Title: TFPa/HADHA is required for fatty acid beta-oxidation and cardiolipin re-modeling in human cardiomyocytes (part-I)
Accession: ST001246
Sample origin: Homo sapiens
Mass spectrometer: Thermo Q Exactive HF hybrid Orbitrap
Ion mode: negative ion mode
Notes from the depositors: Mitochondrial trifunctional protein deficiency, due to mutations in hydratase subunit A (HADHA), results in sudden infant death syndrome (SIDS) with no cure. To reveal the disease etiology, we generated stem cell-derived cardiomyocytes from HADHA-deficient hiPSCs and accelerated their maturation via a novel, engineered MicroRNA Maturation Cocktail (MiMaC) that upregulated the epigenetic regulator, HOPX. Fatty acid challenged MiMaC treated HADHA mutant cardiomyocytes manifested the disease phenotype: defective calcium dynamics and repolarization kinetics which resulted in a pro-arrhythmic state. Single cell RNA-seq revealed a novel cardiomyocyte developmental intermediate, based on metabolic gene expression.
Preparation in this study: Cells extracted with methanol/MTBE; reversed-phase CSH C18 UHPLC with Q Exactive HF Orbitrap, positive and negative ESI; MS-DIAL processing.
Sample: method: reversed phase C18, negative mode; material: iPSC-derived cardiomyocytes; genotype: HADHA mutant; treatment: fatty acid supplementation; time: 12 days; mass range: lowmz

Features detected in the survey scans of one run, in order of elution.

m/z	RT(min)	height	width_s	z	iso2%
791.6294	5.50	4.2e5	3	1	-
114.9350	5.50	1.9e5	11	-	-
282.2521	5.50	1.7e5	13	-	-
920.6395	5.52	1.5e5	5	-	-
115.0752	5.52	1.5e5	3	-	-
566.5153	5.53	5.9e5	4	1	-
211.2272	5.53	1.8e5	7	-	-
236.9712	5.53	1.3e5	5	-	-
772.5952	5.53	1.2e5	3	-	-
580.5316	5.53	1.1e6	4	1	-
852.6135	5.53	1.1e6	3	1	-
816.4502	5.53	4.6e5	3	1	-
838.5989	5.53	3.6e5	3	1	-
179.1310	5.53	3.5e5	3	-	-
786.6111	5.53	2.8e5	3	1	-
892.6076	5.53	2.5e5	3	-	-
179.1359	5.53	1.9e5	3	-	-
826.5980	5.53	1.9e5	2	1	-
798.5271	5.53	1.7e5	2	-	-
921.6426	5.53	1.6e5	2	-	-
179.3820	5.53	1.3e5	3	-	-
867.5967	5.53	1.3e5	2	-	-
212.0484	5.53	1.2e5	5	-	-
171.1381	5.54	1.3e5	4	-	-
165.0399	5.55	9.8e5	3	-	-
239.0594	5.55	7.7e5	3	-	-
313.0785	5.55	6.9e5	3	1	12
577.4146	5.56	2.6e5	16	1	-
223.0278	5.56	2.5e5	4	-	-
434.3381	5.56	2.0e5	6	-	-
121.0283	5.56	1.2e5	6	-	-
673.5061	5.57	2.2e5	6	1	-
198.0586	5.57	1.9e5	7	-	-
215.8993	5.57	1.6e5	13	-	-
848.5426	5.57	2.2e5	6	1	-
212.0966	5.57	1.6e5	17	-	-
608.5267	5.58	7.1e5	4	1	7
191.6349	5.58	5.6e5	4	-	-
866.4657	5.58	5.5e5	5	-	-
191.6405	5.58	3.2e5	5	-	-
191.8856	5.58	2.8e5	4	-	-
625.5166	5.58	2.6e5	4	-	-
878.6285	5.58	1.8e5	3	-	-
766.9176	5.58	1.7e5	3	-	-
208.3523	5.58	1.5e5	13	-	-
868.4709	5.58	1.4e5	3	-	-
834.5286	5.58	1.3e5	4	-	-
191.8912	5.58	1.3e5	5	-	-
598.4990	5.58	1.2e5	3	-	-
212.1324	5.59	8.0e5	11	-	-
212.0554	5.59	2.5e5	9	-	-
766.9360	5.59	1.2e5	4	-	-
867.4682	5.61	3.0e5	5	-	-
597.4741	5.61	1.8e5	3	-	-
766.1434	5.61	1.5e5	4	-	-
776.5829	5.61	1.2e6	5	1	-
842.4656	5.61	3.0e5	5	-	-
185.6349	5.61	2.8e5	5	-	-
843.4685	5.61	2.6e5	4	-	-
311.1687	5.61	1.8e5	9	-	-
185.6401	5.61	1.7e5	5	-	-
272.0961	5.61	1.6e5	6	-	-
185.8860	5.61	1.1e5	4	-	-
762.5687	5.64	4.0e5	5	1	-
816.5770	5.64	9.9e5	6	1	76
854.6291	5.64	7.7e5	4	1	-
316.1040	5.64	4.3e5	51	-	-
623.4897	5.64	2.7e5	5	1	-
810.5287	5.64	2.5e5	2	-	-
790.5529	5.64	2.4e5	6	-	-
699.5211	5.64	2.4e5	3	1	-
840.6150	5.64	2.3e5	3	1	-
806.5916	5.64	2.3e5	4	1	-
824.5437	5.64	2.2e5	3	1	-
345.1378	5.64	1.8e5	3	-	-
420.3230	5.64	1.7e5	4	-	-
519.3904	5.64	1.4e5	2	-	-
369.1586	5.64	1.3e5	2	-	-
405.3038	5.64	1.3e5	2	-	-
563.3988	5.64	1.3e5	2	-	-
255.0726	5.64	1.2e5	7	-	-
685.5054	5.64	1.2e5	2	1	-
605.4470	5.64	1.2e5	3	-	-
136.8904	5.65	4.7e5	5	-	-
493.3590	5.65	2.3e5	4	1	-
253.2171	5.65	1.8e5	13	-	-
393.2951	5.65	1.6e5	4	-	-
157.0509	5.65	1.6e5	6	-	-
269.2123	5.65	1.5e5	2	-	-
135.8936	5.65	1.5e5	5	-	-
465.3262	5.65	1.3e5	3	-	-
609.4741	5.65	1.2e5	3	-	-
788.5827	5.66	5.2e5	3	1	-
102.9307	5.66	1.8e5	10	-	-
394.2630	5.67	2.8e5	12	1	-
139.0059	5.67	2.5e5	9	-	-
880.6456	5.67	2.1e5	4	1	-
114.9350	5.67	1.9e5	3	-	-
212.0206	5.68	6.4e5	3	-	-
750.1575	5.69	2.7e5	3	-	-
